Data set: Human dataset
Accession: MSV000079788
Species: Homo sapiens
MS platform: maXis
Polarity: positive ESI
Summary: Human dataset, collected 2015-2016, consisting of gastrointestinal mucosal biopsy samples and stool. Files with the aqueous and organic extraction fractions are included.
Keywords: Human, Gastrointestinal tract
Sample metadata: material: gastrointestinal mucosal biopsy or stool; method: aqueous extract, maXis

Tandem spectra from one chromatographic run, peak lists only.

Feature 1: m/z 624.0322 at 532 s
622.0292 | 100
540.0049 | 13
477.9880 | 5

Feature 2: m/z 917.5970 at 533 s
339.2883 | 100
480.3063 | 85
438.2973 | 70
481.3117 | 25
340.2917 | 25
462.2978 | 21
266.2834 | 20
439.2996 | 17
420.2827 | 9
284.2944 | 8
308.2951 | 8
463.2945 | 7
216.0645 | 7
267.2844 | 6
419.2546 | 6
198.0534 | 4
265.2476 | 4
482.3147 | 4

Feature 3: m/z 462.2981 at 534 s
417.2375 | 100
176.9919 | 71
418.2379 | 30
145.9981 | 18
120.9648 | 18
362.9221 | 17
399.2220 | 16
195.0019 | 16
419.2462 | 16
102.0740 | 13
337.2682 | 12
177.0337 | 11
290.2821 | 11
148.0037 | 10
433.2294 | 10
447.2131 | 10
117.0758 | 10
400.2228 | 10
198.0812 | 9
197.9190 | 9
267.2877 | 9
306.8987 | 9
233.8708 | 9
268.9085 | 9
415.3215 | 9
456.1989 | 9
220.8845 | 9
220.0404 | 9

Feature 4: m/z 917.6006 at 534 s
339.2891 | 100
480.3082 | 86
438.2978 | 67
462.2971 | 40
340.2914 | 25
439.2988 | 23
481.3134 | 19
420.2819 | 14
216.0629 | 14
284.2951 | 12
419.2528 | 12
266.2841 | 11
104.1055 | 11
544.3366 | 9
155.0107 | 8
485.2588 | 8
421.2880 | 7
285.2976 | 7
308.2919 | 6
482.2631 | 6
522.3507 | 5
198.0840 | 5
184.0721 | 5
173.0226 | 4
198.0516 | 4

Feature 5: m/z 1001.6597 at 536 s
522.3552 | 100
523.3598 | 31
184.0737 | 19
104.1071 | 12
480.3433 | 7
524.3591 | 4

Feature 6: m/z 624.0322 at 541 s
622.0291 | 100
540.0057 | 11
477.9877 | 5

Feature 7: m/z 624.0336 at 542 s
622.0291 | 100
540.0049 | 12
558.0146 | 5
477.9879 | 5

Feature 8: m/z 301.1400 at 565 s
136.9306 | 100
192.9567 | 57
299.3477 | 42
184.0728 | 29
121.0126 | 29
210.9668 | 27
154.9416 | 25
172.9509 | 23
203.0887 | 23
137.0081 | 21
112.9895 | 17
118.9213 | 17
162.9459 | 16
228.9793 | 16
181.0242 | 13
174.9501 | 13
190.9636 | 12
187.2230 | 10
124.9974 | 10
153.0049 | 10
240.1071 | 9
301.1370 | 9
119.0052 | 9
298.3469 | 9
104.1344 | 8
191.1455 | 8
176.9660 | 8
282.2744 | 8

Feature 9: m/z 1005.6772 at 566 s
524.3657 | 100
525.3679 | 27
184.0715 | 18
104.1062 | 10
526.3715 | 4
506.3525 | 4

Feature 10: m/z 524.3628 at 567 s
184.0706 | 100
104.1054 | 24
524.3605 | 19
124.9975 | 8
341.2973 | 7
185.0724 | 6
506.3495 | 5

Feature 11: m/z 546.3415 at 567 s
487.2691 | 100
488.2710 | 34
104.1045 | 30
146.9781 | 23
341.2965 | 23
546.3407 | 19
342.2992 | 6
489.2736 | 5

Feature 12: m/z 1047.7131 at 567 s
524.3596 | 100
525.3620 | 32
184.0694 | 24
104.1045 | 16
1047.7131 | 12
506.3488 | 7
526.3641 | 6

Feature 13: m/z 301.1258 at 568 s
184.0633 | 100
112.9855 | 70
180.9478 | 70
162.9372 | 64
301.1258 | 59
104.1008 | 59
136.9235 | 47
210.9539 | 43
216.9704 | 37
154.9316 | 32
228.9718 | 32
299.3359 | 28
198.9554 | 27
137.0011 | 26
240.0813 | 24
124.9943 | 23
239.8971 | 21
149.0471 | 21
164.9315 | 20
111.0789 | 20
124.0350 | 20
159.0451 | 20
158.0296 | 20
281.2693 | 20
217.9754 | 19
148.1167 | 19
173.0863 | 18
241.0900 | 18

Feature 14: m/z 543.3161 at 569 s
487.2535 | 100
104.1016 | 27
341.2851 | 24
146.9743 | 19
184.0643 | 10
488.2539 | 10
477.2016 | 7
506.3351 | 6
212.0394 | 5
342.2893 | 4
247.1943 | 4

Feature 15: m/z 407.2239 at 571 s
169.0132 | 100
112.9914 | 55
132.0884 | 17
113.9946 | 9
104.1004 | 8
149.0116 | 8
355.1995 | 8
215.9483 | 8
185.9405 | 7
401.0739 | 7
170.0466 | 7
194.9258 | 7
293.7763 | 7
159.0235 | 7
203.9188 | 7
305.0916 | 7
210.9553 | 6
338.1835 | 6
228.9605 | 6
344.7618 | 6
149.9379 | 6
329.9332 | 6
349.2471 | 6
395.9434 | 6
375.2507 | 6
190.9611 | 5
203.0313 | 5
304.0893 | 5

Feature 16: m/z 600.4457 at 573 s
341.2911 | 100
301.1302 | 38
342.2953 | 20
155.0044 | 17
98.9833 | 12
267.2591 | 11
177.1014 | 10
173.0140 | 10
319.2119 | 10
169.1883 | 9
104.1018 | 8
335.0640 | 7
302.1326 | 7
133.0775 | 7
265.1502 | 7
184.0681 | 7
320.2178 | 6
477.2098 | 6
340.2720 | 5
394.2159 | 5
195.1192 | 5
317.0519 | 5
102.0645 | 5
487.2617 | 5
120.0776 | 5
127.1470 | 4
420.6938 | 4
421.2538 | 4

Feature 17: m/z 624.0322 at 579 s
622.0285 | 100
540.0043 | 13
477.9870 | 6
558.0134 | 5
393.9704 | 4
475.9912 | 4

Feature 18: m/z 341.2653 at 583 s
341.2654 | 100
321.2038 | 13
339.2140 | 12
232.1799 | 7
285.1673 | 6
178.9893 | 6
287.0771 | 6
259.2433 | 6
248.1657 | 6
322.2115 | 5
126.8487 | 5
159.1179 | 5
295.1931 | 5
195.0457 | 5
221.1143 | 5
191.0137 | 5
205.0509 | 5
236.0913 | 5
235.2125 | 5
122.1030 | 5
174.9068 | 5
203.1398 | 5
212.9619 | 5
283.1568 | 5
142.9970 | 4
272.9615 | 4
323.2007 | 4
179.1090 | 4

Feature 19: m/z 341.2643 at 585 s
341.2679 | 100
121.0992 | 13
156.9590 | 12
245.0349 | 12
131.0858 | 11
339.2156 | 10
321.2121 | 9
95.0824 | 9
215.0936 | 9
301.2002 | 9
113.0986 | 9
163.0739 | 9
179.0373 | 9
213.0635 | 8
109.0991 | 8
181.1393 | 8
205.0197 | 8
283.2573 | 8
132.9746 | 8
133.9301 | 7
141.9602 | 7
148.0008 | 7
172.0923 | 7
296.8965 | 7
256.0146 | 7
155.1413 | 7
282.2812 | 7
329.9107 | 7

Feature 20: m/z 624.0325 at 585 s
622.0288 | 100
540.0045 | 12
477.9877 | 4
558.0146 | 4

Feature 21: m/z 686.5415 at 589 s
459.3540 | 100
460.3576 | 42
250.1759 | 18
461.3630 | 7

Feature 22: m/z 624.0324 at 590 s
622.0291 | 100
540.0044 | 11
558.0151 | 4

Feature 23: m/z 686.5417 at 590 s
459.3525 | 100
460.3578 | 33
250.1776 | 14
385.1808 | 10
495.2466 | 6
190.1164 | 5
194.8570 | 5
247.7775 | 5
232.1223 | 4
398.0718 | 4
174.0745 | 4
212.9910 | 4
270.8572 | 4
413.2057 | 4
436.8557 | 4
361.1811 | 4
494.1604 | 4
133.0906 | 4
188.1154 | 4
427.2167 | 4
511.1168 | 4

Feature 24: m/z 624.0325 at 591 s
622.0288 | 100
540.0042 | 11
477.9873 | 5
558.0143 | 4

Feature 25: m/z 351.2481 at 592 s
179.1422 | 100
349.2730 | 24
293.2110 | 18
123.0794 | 14
331.2588 | 11
275.1960 | 11
180.1477 | 11
151.1539 | 10
179.1676 | 10
189.1256 | 9
137.0278 | 9
254.1289 | 9
112.9929 | 9
193.0963 | 9
147.0159 | 9
289.1759 | 9
109.0620 | 8
110.9736 | 8
115.9661 | 8
289.2537 | 8
221.1883 | 8
151.0708 | 8
174.0509 | 8
153.1252 | 8
168.0948 | 8
176.9502 | 8
268.3376 | 8
245.2216 | 8

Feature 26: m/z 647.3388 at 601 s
647.3373 | 100
184.0713 | 82
321.2354 | 27
559.7636 | 12
102.0664 | 11
628.4075 | 10
645.5698 | 10
176.0813 | 10
286.7270 | 9
305.0312 | 9
377.3376 | 9
159.1004 | 9
183.1136 | 9
309.0226 | 9
347.2574 | 9
384.1952 | 9
630.2625 | 9
297.2905 | 9
367.2021 | 9
469.3677 | 9
166.0906 | 8
527.3981 | 8
156.9639 | 8
320.9498 | 8
347.2086 | 8
352.0857 | 8
630.7117 | 8
312.8397 | 8

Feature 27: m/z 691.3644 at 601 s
691.3642 | 100
668.0015 | 14
495.2414 | 12
184.0746 | 10
166.0884 | 9
160.1351 | 9
623.8067 | 9
105.0554 | 8
192.1059 | 8
321.2471 | 8
519.9855 | 8
577.1707 | 8
226.1169 | 8
175.0962 | 8
375.2245 | 8
183.1352 | 7
146.0365 | 7
353.1271 | 7
177.1117 | 7
270.1119 | 7
337.1973 | 7
387.1503 | 7
132.0845 | 7
169.0213 | 7
282.1543 | 7
333.9377 | 7
401.1474 | 7
537.6015 | 7

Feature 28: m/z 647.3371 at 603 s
647.3392 | 100
184.0720 | 46
124.0875 | 11
155.0968 | 10
144.0756 | 10
185.0690 | 10
135.0363 | 9
347.0610 | 9
111.0762 | 9
622.3727 | 9
365.6526 | 9
475.2515 | 9
258.9650 | 8
471.8386 | 8
480.2261 | 8
190.1274 | 8
379.7160 | 8
476.2487 | 8
195.0541 | 8
237.0912 | 8
359.0235 | 8
441.7679 | 8
471.2774 | 8
527.3834 | 8
181.9401 | 7
493.2639 | 7
363.0194 | 7
470.8503 | 7

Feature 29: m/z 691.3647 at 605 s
691.3643 | 100
539.9968 | 17
121.0685 | 15
321.2419 | 15
465.2309 | 15
142.9376 | 14
368.8333 | 14
419.8819 | 14
341.3056 | 14
184.0741 | 13
271.0961 | 13
382.0708 | 13
511.2067 | 13
540.1024 | 13
120.0798 | 13
599.3032 | 13
344.2303 | 12
464.0172 | 12
468.0681 | 12
265.1140 | 12
186.0871 | 12
240.9510 | 12
391.1067 | 12
180.1081 | 11
279.9516 | 11
117.1012 | 11
421.2230 | 11
648.2493 | 11

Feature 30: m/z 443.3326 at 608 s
443.3324 | 100
234.0160 | 11
176.9925 | 11
441.2361 | 10
415.2068 | 10
229.0376 | 10
402.2430 | 10
138.1353 | 9
357.1441 | 9
218.9001 | 9
107.0491 | 9
238.9711 | 9
240.1155 | 9
253.1253 | 8
130.9947 | 8
152.0276 | 8
379.1904 | 8
183.9511 | 8
213.8156 | 8
354.1775 | 8
205.9885 | 8
247.9810 | 8
169.1376 | 8
207.2142 | 8
341.2604 | 8
250.0450 | 7
284.1880 | 7
229.0135 | 7

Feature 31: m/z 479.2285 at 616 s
479.2270 | 100
395.1110 | 4
392.3697 | 4
436.7521 | 3
341.3008 | 3
451.2100 | 3
469.3981 | 3
339.1012 | 3
367.2166 | 3
102.0557 | 3
313.0684 | 3
90.1097 | 3
295.8118 | 3
190.0452 | 3
282.8594 | 3
400.2364 | 3
101.9433 | 3
445.1377 | 3
175.0226 | 3
209.1071 | 3
231.9438 | 3
411.7430 | 3
167.0013 | 2
148.0831 | 2
263.1693 | 2
353.1796 | 2
359.2421 | 2
113.9394 | 2

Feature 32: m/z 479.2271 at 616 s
479.2265 | 100
189.0381 | 7
267.8169 | 5
341.3071 | 5
149.0765 | 5
219.0678 | 4
185.0312 | 4
275.0214 | 4
416.7596 | 4
169.0236 | 4
157.0213 | 4
217.0835 | 4
339.0938 | 4
116.9486 | 4
155.0080 | 4
155.9644 | 4
156.9665 | 4
163.1425 | 4
187.0322 | 4
292.2737 | 4
395.1590 | 4
337.1918 | 4
210.0452 | 4
316.2276 | 3
358.1682 | 3
449.2698 | 3
210.1172 | 3
266.1734 | 3

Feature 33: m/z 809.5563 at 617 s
809.5585 | 100
184.0708 | 17
215.1373 | 12
476.7869 | 10
641.3700 | 8
201.1277 | 8
459.7624 | 8
200.1141 | 8
170.0307 | 8
369.7158 | 8
221.1114 | 8
505.2156 | 8
129.1101 | 7
416.2444 | 7
189.0873 | 7
203.0322 | 7
380.2625 | 7
177.1132 | 7
378.2587 | 7
430.8937 | 7
767.4424 | 7
244.9821 | 7
265.1140 | 7
425.2635 | 7
434.1182 | 7
238.8943 | 7
175.0673 | 7
211.1240 | 7

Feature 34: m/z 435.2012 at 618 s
435.2003 | 100
112.9998 | 39
169.0245 | 28
174.9857 | 5
143.0897 | 4
172.9512 | 4
372.2694 | 4
76.0517 | 4
115.9597 | 4
205.1933 | 4
234.1315 | 4
189.0463 | 4
139.0164 | 4
140.9845 | 4
159.9641 | 4
317.7941 | 4
425.9112 | 4
200.0044 | 4
154.1254 | 3
252.9135 | 3
95.0840 | 3
122.1053 | 3
366.2001 | 3
114.0057 | 3
161.0974 | 3
242.9019 | 3
247.0178 | 3
395.1701 | 3

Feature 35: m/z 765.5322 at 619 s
765.5297 | 100
184.0741 | 14
367.1900 | 9
104.0533 | 8
159.0954 | 8
194.8542 | 7
447.2537 | 7
529.7812 | 7
495.2879 | 7
444.1735 | 7
491.2748 | 7
129.1087 | 7
116.0539 | 7
292.2363 | 7
670.4207 | 7
143.1135 | 7
763.4001 | 7
144.0758 | 7
169.0264 | 6
511.2472 | 6
194.9458 | 6
195.1179 | 6
493.7408 | 6
668.8467 | 6
740.9023 | 6
189.0900 | 6
393.1219 | 6
588.1246 | 6

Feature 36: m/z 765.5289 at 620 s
765.5294 | 100
285.1740 | 24
184.0705 | 21
303.1881 | 20
495.3654 | 10
221.1645 | 8
382.8793 | 8
303.2297 | 8
513.3728 | 7
534.8809 | 7
592.0018 | 7
241.0929 | 7
267.1637 | 7
281.1401 | 7
308.1985 | 7
344.1564 | 7
471.7348 | 7
551.8110 | 7
304.1958 | 6
424.7182 | 6
459.1486 | 6
133.1053 | 6
141.1135 | 6
263.1207 | 6
582.2245 | 6
239.1278 | 6
258.1275 | 6
384.7719 | 6

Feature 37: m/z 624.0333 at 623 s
622.0286 | 100
540.0050 | 12
477.9872 | 5

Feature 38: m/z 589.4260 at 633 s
589.4249 | 100
558.0155 | 14
168.1051 | 11
341.2959 | 11
409.1453 | 11
283.1870 | 9
475.2839 | 9
224.9954 | 9
161.0444 | 9
167.0706 | 9
573.1494 | 9
509.2131 | 9
123.0845 | 8
133.0846 | 8
210.1949 | 8
232.1223 | 8
435.2245 | 8
527.2275 | 8
163.0408 | 8
178.1155 | 8
244.9570 | 8
510.2232 | 8
373.9126 | 8
139.0292 | 8
182.9522 | 8
505.2020 | 8
312.0069 | 7
205.9469 | 7

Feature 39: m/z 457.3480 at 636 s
457.3477 | 100
112.9997 | 15
169.0252 | 15
342.3088 | 14
343.3073 | 8
170.0295 | 6
268.2691 | 4
286.2828 | 3
97.0971 | 3
169.0625 | 3
115.0016 | 3
194.9374 | 3
190.1246 | 3
294.9814 | 3
358.4169 | 3
230.9336 | 3
257.9391 | 3
262.1349 | 3
307.1454 | 3
125.0996 | 3
341.3411 | 3
341.2640 | 2
357.1088 | 2
171.0299 | 2
330.9945 | 2
358.9405 | 2
314.2756 | 2
339.2180 | 2

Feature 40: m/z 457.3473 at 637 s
457.3478 | 100
169.0251 | 13
342.3068 | 11
112.9985 | 10
187.0373 | 6
343.3062 | 5
341.3002 | 4
170.0261 | 3
217.0540 | 3
158.9850 | 3
131.0116 | 3
246.2310 | 3
315.2206 | 2
162.0954 | 2
170.0668 | 2
179.9799 | 2
149.9757 | 2
192.9719 | 2
201.1839 | 2
181.0025 | 2
290.8479 | 2
183.0436 | 2
330.3944 | 2
340.8198 | 2
387.0444 | 2
161.1326 | 2
166.9986 | 2
156.1853 | 2

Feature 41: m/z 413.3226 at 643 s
413.3225 | 100
376.3180 | 16
116.0522 | 10
264.1665 | 6
172.1139 | 6
184.8959 | 6
269.2175 | 6
182.1037 | 5
165.1288 | 5
140.9955 | 5
59.9091 | 5
192.9941 | 5
260.9988 | 5
275.1202 | 5
293.8287 | 5
135.1149 | 5
207.9961 | 5
384.4017 | 5
99.9600 | 5
284.0976 | 5
315.1503 | 5
264.7936 | 4
275.3048 | 4
356.1967 | 4
144.9839 | 4
242.9979 | 4
258.9618 | 4
331.2190 | 4

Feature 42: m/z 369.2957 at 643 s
369.2945 | 100
121.0984 | 10
142.0170 | 10
145.1060 | 10
125.0797 | 9
297.9901 | 9
281.1768 | 9
129.9707 | 9
147.0496 | 9
308.1392 | 9
111.0867 | 9
163.1526 | 9
183.1325 | 8
187.1461 | 8
321.2157 | 8
277.8271 | 8
169.0290 | 8
198.9993 | 8
259.9896 | 8
149.9515 | 8
158.9951 | 8
247.0678 | 8
109.1011 | 7
272.9517 | 7
315.1326 | 7
257.9711 | 7
197.0580 | 7
274.9356 | 7

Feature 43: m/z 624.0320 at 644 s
622.0289 | 100
540.0059 | 12
477.9876 | 5
558.0159 | 4

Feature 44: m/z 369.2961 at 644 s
369.2938 | 100
142.0004 | 10
161.0217 | 9
174.9884 | 9
196.9743 | 9
337.7882 | 9
313.2089 | 9
188.0309 | 9
303.1766 | 9
176.9978 | 8
339.2202 | 8
174.9253 | 8
227.0325 | 8
327.2257 | 8
260.8653 | 8
288.1525 | 8
299.1825 | 8
158.9751 | 8
141.0059 | 8
195.8961 | 7
367.2088 | 7
149.9417 | 7
239.9338 | 7
191.9957 | 7
230.8069 | 7
124.0148 | 7
318.2029 | 7
194.1473 | 6

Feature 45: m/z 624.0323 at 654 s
622.0284 | 100
540.0043 | 12
477.9872 | 5

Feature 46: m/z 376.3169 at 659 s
376.3164 | 100
335.1664 | 8
334.1674 | 7
199.0212 | 6
192.0212 | 6
238.0607 | 5
234.0673 | 5
255.0718 | 5
169.0160 | 5
295.1040 | 5
184.9849 | 5
219.0145 | 5
152.9970 | 4
140.9826 | 4
116.9957 | 4
239.0569 | 4
333.1520 | 4
338.1604 | 4
331.1331 | 4
313.2190 | 4
334.2133 | 4
352.1762 | 4
137.1370 | 4
170.9937 | 4
133.8607 | 4
139.9916 | 4
203.0283 | 3
243.0813 | 3

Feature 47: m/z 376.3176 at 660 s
376.3174 | 100
335.1661 | 14
334.1655 | 9
213.0448 | 6
189.0055 | 6
234.0667 | 5
177.0082 | 5
187.0022 | 5
337.2073 | 5
225.0389 | 5
234.1891 | 5
243.0614 | 4
174.9821 | 4
109.1020 | 4
172.9981 | 4
170.9908 | 4
354.1872 | 4
255.0683 | 4
155.8501 | 4
119.0863 | 4
129.9910 | 4
202.0305 | 4
374.3007 | 4
138.9996 | 4
200.0032 | 4
186.0191 | 4
141.9837 | 4
211.0256 | 4

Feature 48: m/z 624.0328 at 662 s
622.0286 | 100
540.0048 | 13
477.9871 | 5
393.9694 | 4

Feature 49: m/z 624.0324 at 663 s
622.0289 | 100
540.0050 | 12
477.9866 | 5

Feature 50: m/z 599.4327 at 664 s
337.2024 | 100
319.1908 | 39
228.9442 | 19
341.2959 | 17
355.2157 | 14
423.2160 | 13
328.0321 | 13
148.0394 | 12
325.0006 | 12
218.0832 | 12
542.0349 | 12
307.9611 | 11
494.0056 | 11
261.0804 | 11
287.9028 | 11
287.9399 | 11
425.2180 | 11
157.9866 | 11
409.2095 | 11
467.3843 | 11
495.2275 | 11
166.0931 | 10
217.0453 | 10
239.0509 | 10
264.9553 | 10
320.1948 | 10
157.1208 | 10
213.0866 | 10

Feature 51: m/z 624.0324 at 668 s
622.0287 | 100
540.0045 | 10
477.9875 | 5
